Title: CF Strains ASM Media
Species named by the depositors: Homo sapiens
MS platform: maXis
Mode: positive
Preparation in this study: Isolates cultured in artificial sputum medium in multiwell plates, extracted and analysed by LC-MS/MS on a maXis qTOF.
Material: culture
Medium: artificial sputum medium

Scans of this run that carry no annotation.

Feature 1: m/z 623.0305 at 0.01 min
212.921 133
289.940 146
351.954 140
413.975 136
455.985 176
475.990 188
477.988 279
540.011 565
558.018 377
623.031 999

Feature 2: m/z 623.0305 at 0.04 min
269.938 306
310.939 183
434.961 195
475.991 270
477.993 405
478.989 222
540.010 999
541.007 174
558.015 411
623.031 885

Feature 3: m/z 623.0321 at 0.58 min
168.001 283
291.929 405
351.963 504
393.970 358
455.981 437
475.984 437
477.986 275
540.005 886
558.021 539
623.033 999

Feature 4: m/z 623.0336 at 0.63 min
136.065 423
333.944 337
393.967 361
413.973 358
455.988 257
477.991 405
540.007 940
541.006 372
558.018 266
623.033 999

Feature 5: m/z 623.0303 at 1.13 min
371.966 255
393.973 356
413.988 232
415.969 312
455.981 640
475.993 351
477.985 658
540.007 999
558.014 559
623.032 424

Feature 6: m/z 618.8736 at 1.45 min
228.972 343
351.960 594
393.968 753
413.977 533
415.972 651
435.973 348
475.994 456
477.994 415
540.004 999
558.011 451

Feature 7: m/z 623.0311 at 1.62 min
123.995 165
270.924 172
331.958 174
393.965 201
413.988 190
455.989 203
475.997 312
477.992 380
540.002 999
623.032 705

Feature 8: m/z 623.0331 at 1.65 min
351.970 278
393.966 327
395.979 280
413.975 230
455.986 344
457.985 220
477.989 297
540.008 999
558.014 295
623.034 929

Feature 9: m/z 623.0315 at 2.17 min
247.928 207
393.970 233
394.003 201
415.973 267
455.989 284
475.999 267
477.985 497
540.005 922
558.013 258
623.031 999

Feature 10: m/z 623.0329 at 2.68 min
121.034 184
136.063 190
309.951 200
475.988 284
477.990 322
539.936 206
540.007 999
558.017 244
621.366 208
623.028 818

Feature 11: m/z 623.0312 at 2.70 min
129.109 313
194.091 290
209.104 370
279.866 301
393.970 320
415.966 336
477.981 454
540.005 999
558.017 420
623.030 774

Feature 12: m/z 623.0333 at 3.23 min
84.045 203
110.034 195
112.049 159
130.052 159
285.001 174
333.341 198
509.836 159
540.008 208
549.330 169
623.030 999

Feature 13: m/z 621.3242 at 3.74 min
189.125 311
286.144 402
320.122 603
321.131 332
387.200 321
404.211 304
405.211 879
519.292 335
527.842 297
621.326 999

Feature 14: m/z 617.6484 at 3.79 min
189.126 638
235.108 493
244.130 769
320.136 532
341.184 585
399.232 670
405.214 999
407.108 513
419.708 513
433.211 565

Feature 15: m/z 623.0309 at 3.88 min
217.132 620
227.173 449
245.128 523
360.186 504
393.968 523
400.221 481
477.993 472
540.004 981
558.017 796
623.031 999

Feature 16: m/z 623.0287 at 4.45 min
120.085 296
269.927 313
331.945 686
393.974 402
475.997 548
540.005 999
541.003 410
558.013 532
582.302 317
623.028 873

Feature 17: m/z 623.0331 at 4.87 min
269.938 215
331.947 309
351.953 275
393.971 384
455.992 323
477.990 670
540.008 501
558.018 384
586.382 235
623.028 999

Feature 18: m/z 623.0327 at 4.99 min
172.115 208
227.959 227
351.966 227
354.031 221
415.973 224
475.990 571
477.988 253
540.002 911
558.012 302
623.032 999

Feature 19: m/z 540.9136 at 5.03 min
202.952 274
210.067 476
274.026 218
352.948 516
354.944 537
379.031 701
380.036 214
381.031 999
444.930 235
540.914 246

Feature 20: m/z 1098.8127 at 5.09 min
538.913 387
539.919 188
540.914 999
541.914 301
542.911 455
543.912 183
560.895 567
561.898 201
562.895 945
564.893 410

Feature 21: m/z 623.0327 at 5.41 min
73.980 214
130.963 229
263.122 211
393.978 327
409.162 208
413.977 242
477.987 452
540.010 617
558.035 321
623.035 999

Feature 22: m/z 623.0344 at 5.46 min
208.957 230
277.213 270
393.965 343
415.977 260
475.996 283
477.986 593
526.675 243
540.002 456
540.078 280
623.028 999

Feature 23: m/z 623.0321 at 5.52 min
311.955 369
393.966 531
413.980 635
415.973 403
455.985 492
475.989 458
477.999 630
540.004 959
621.425 566
623.034 999

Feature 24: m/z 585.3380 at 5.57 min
123.120 308
159.069 147
202.106 131
216.124 999
217.126 109
242.136 169
371.219 305
372.226 130
397.230 116
585.335 265

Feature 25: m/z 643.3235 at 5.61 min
115.084 73
139.035 85
216.115 88
384.199 100
385.182 75
409.161 999
410.165 208
411.169 97
429.209 85
465.322 91

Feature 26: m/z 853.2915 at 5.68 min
196.113 111
263.086 106
409.162 999
409.260 140
410.166 209
431.040 108
467.118 242
714.069 98
719.268 100
777.066 106

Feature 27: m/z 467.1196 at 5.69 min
102.088 130
105.076 132
131.005 137
159.119 134
207.051 132
237.036 165
303.182 108
367.689 113
409.162 999
410.164 658

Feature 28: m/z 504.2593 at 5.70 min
105.072 164
119.050 116
207.145 136
245.135 134
262.126 119
369.177 110
409.161 999
410.167 515
411.166 170
461.322 117

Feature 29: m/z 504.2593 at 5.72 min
123.123 159
133.063 134
147.070 131
159.062 131
184.145 161
196.957 134
322.268 134
333.828 144
409.162 999
410.165 436

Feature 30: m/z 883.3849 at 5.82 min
227.063 111
265.180 100
359.012 103
431.263 111
453.192 999
454.191 397
454.233 103
455.198 140
485.366 101
757.033 101
